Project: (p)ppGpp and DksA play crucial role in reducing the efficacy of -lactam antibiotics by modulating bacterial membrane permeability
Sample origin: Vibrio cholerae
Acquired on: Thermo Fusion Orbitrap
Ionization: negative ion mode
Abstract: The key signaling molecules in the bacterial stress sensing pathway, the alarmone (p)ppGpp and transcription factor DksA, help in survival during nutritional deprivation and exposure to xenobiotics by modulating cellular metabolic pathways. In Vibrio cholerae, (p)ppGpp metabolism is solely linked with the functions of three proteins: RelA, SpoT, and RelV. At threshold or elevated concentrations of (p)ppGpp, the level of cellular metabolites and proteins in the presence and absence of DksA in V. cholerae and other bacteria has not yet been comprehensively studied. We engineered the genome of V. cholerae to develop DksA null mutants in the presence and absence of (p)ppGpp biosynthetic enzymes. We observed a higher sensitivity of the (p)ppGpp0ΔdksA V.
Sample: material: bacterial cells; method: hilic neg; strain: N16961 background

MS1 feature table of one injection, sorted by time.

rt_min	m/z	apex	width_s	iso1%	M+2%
19.67	422.9610	5.2e3	16	-	-
19.67	144.0453	4.9e3	23	-	-
19.67	374.9855	4.9e3	11	-	-
19.70	101.0242	3.6e4	41	-	-
19.70	346.9283	1.1e4	14	-	-
19.70	414.3593	9.0e3	11	-	-
19.70	120.0565	9.0e3	43	-	-
19.70	130.0409	8.8e3	30	-	-
19.70	408.9465	8.6e3	14	-	-
19.70	348.9254	8.6e3	16	-	-
19.70	164.0208	7.6e3	55	-	-
19.70	534.8480	6.3e3	53	-	-
19.70	350.9224	6.2e3	12	-	-
19.70	416.8479	6.0e3	27	-	-
19.70	384.8835	5.5e3	27	-	-
19.70	404.9524	5.2e3	16	-	-
19.70	372.8311	4.9e3	39	-	-
19.73	382.8865	1.2e4	12	-	-
19.73	228.0082	6.5e3	87	-	-
19.73	396.9021	6.1e3	9	-	-
19.73	414.8505	5.6e3	46	-	-
19.73	442.9075	4.9e3	7	-	-
19.73	117.9285	4.8e3	27	-	-
19.76	459.3272	2.0e4	14	34	-
19.76	354.8411	6.3e3	85	-	-
19.76	390.2945	6.1e3	18	-	-
19.76	409.3116	5.2e3	16	-	-
19.79	196.9943	1.6e4	89	-	-
19.79	350.8697	1.5e4	73	-	-
19.81	524.7718	8.1e3	69	-	-
19.81	506.8887	5.3e3	16	-	-
19.81	542.7250	4.8e3	76	-	-
19.84	370.8334	1.8e4	736	-	-
19.84	262.8456	1.3e4	115	-	-
19.87	506.8054	6.5e3	82	-	-
19.90	540.7456	8.1e3	76	-	-
19.90	143.9913	7.5e3	138	-	-
19.90	108.0213	5.8e3	39	-	-
19.90	189.0894	5.1e3	39	-	-
19.93	111.0198	3.9e4	9	-	-
19.93	256.8821	9.4e3	64	-	-
19.93	452.8181	5.3e3	21	-	-
19.93	173.0042	4.8e3	21	-	-
19.96	298.8806	6.4e3	73	-	-
19.96	157.0519	6.4e3	78	-	-
19.99	296.8824	2.0e4	80	-	-
19.99	408.8283	1.0e4	83	-	-
19.99	498.7350	6.0e3	87	-	-
19.99	410.8262	5.1e3	67	-	-
19.99	606.7227	5.1e3	18	-	-
20.02	158.9700	5.0e4	92	-	-
20.02	588.7514	7.5e3	57	-	-
20.02	132.9000	5.6e3	92	-	-
20.05	426.8007	5.8e3	99	-	-
20.08	526.7689	8.9e3	34	-	-
20.08	386.7814	8.1e3	103	-	-
20.11	252.8926	3.2e4	83	-	-
20.11	368.8358	3.0e4	743	-	-
20.11	159.9652	2.1e4	112	-	-
20.11	310.8513	1.6e4	87	-	-
20.11	416.8412	6.5e3	78	-	-
20.11	173.9574	5.1e3	12	-	-
20.14	94.9804	2.0e4	135	-	-
20.14	135.8946	1.1e4	101	-	-
20.14	432.8154	1.1e4	57	-	-
20.14	580.7381	5.2e3	27	-	-
20.17	466.8129	1.6e4	713	-	-
20.17	582.6784	8.7e3	20	-	-
20.17	446.7634	6.4e3	122	-	-
20.17	604.7253	5.7e3	51	-	-
20.17	173.0041	4.8e3	20	-	-
20.20	157.9941	5.3e4	152	-	-
20.20	326.8252	2.5e4	92	-	-
20.20	334.8384	2.1e4	66	-	-
20.20	236.9186	1.8e4	80	-	-
20.20	328.8228	1.2e4	92	-	-
20.20	564.7069	6.2e3	82	-	-
20.23	384.7839	1.0e4	115	-	-
20.23	506.7480	9.3e3	74	-	-
20.23	458.7998	7.4e3	183	-	-
20.23	508.7456	5.1e3	62	-	-
20.23	590.7309	4.9e3	12	-	-
20.26	442.7685	1.5e4	90	-	-
20.26	378.8857	6.2e3	48	-	-
20.26	558.6337	5.0e3	35	-	-
20.29	360.3122	5.2e4	9	25	-
20.29	272.8562	1.9e4	112	-	-
20.29	346.2965	1.1e4	9	-	-
20.29	490.7742	8.2e3	73	-	-
20.29	396.8388	6.0e3	73	-	-
20.29	336.8880	5.0e3	23	-	-
20.32	272.8381	2.0e4	80	-	-
20.32	370.8150	1.5e4	94	-	-
20.32	318.8644	1.0e4	76	-	-
20.32	238.8594	9.1e3	76	-	-
20.32	392.7970	8.7e3	92	-	-
20.32	566.7043	7.3e3	12	-	-
20.32	384.7265	7.1e3	50	-	-
20.32	336.8366	6.1e3	85	-	-
20.32	522.7794	5.9e3	67	-	-
